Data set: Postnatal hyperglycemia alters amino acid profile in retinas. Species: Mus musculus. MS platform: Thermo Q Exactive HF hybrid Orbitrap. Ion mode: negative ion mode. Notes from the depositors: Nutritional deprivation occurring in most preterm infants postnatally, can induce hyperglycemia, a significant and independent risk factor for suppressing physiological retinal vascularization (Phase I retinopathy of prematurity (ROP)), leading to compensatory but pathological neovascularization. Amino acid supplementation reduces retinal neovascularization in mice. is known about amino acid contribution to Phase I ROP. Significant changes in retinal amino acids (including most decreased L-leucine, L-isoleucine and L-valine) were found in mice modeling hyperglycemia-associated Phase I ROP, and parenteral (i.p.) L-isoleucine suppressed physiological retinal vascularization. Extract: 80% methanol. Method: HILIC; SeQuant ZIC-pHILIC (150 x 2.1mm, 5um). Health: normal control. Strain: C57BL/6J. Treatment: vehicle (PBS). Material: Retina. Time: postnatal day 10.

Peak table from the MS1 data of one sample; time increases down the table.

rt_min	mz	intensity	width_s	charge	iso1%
8.73	252.0087	2.7e4	19	-	-
8.73	196.8659	2.7e4	102	-	-
8.73	294.9033	1.8e4	37	-	-
8.75	154.0863	2.5e4	50	-	-
8.77	184.9671	4.6e4	60	-	-
8.77	94.9625	3.7e4	55	-	-
8.77	156.9419	2.4e4	53	-	-
8.77	250.0362	1.9e4	59	-	-
8.77	276.9313	1.7e4	109	-	-
8.77	91.0052	1.6e4	58	-	-
8.80	162.9590	1.1e5	51	-	-
8.80	228.9313	5.8e4	46	-	-
8.80	93.0177	3.7e4	15	-	-
8.80	206.0461	2.2e4	58	-	-
8.80	234.9318	1.9e4	44	-	-
8.80	204.9125	1.5e4	40	-	-
8.82	188.9385	9.0e4	52	-	-
8.82	300.0392	7.5e4	51	1	11
8.82	122.9664	6.2e4	63	-	-
8.82	233.0774	3.4e4	16	-	-
8.82	179.0341	2.6e4	18	-	-
8.85	76.9688	1.3e5	283	-	-
8.85	134.9720	4.7e4	61	-	-
8.85	143.0451	1.8e4	18	-	-
8.87	128.0705	1.0e5	16	1	8
8.87	156.9540	2.4e4	41	-	-
8.87	152.0012	1.7e4	15	-	-
8.89	116.0928	3.0e4	16	-	-
8.91	173.9565	6.1e4	68	-	-
8.91	308.0985	3.9e4	17	1	17
8.91	290.0367	2.9e4	17	-	-
8.96	381.0310	2.4e4	50	-	-
8.96	171.0665	1.6e4	14	-	-
8.98	240.0542	3.3e4	20	-	-
8.98	121.0810	2.1e4	15	-	-
9.00	410.0304	3.8e4	19	1	12
9.00	198.9795	2.3e4	13	-	-
9.00	179.0118	1.6e4	11	-	-
9.03	96.9762	1.1e5	78	-	-
9.03	283.0814	4.0e4	17	-	-
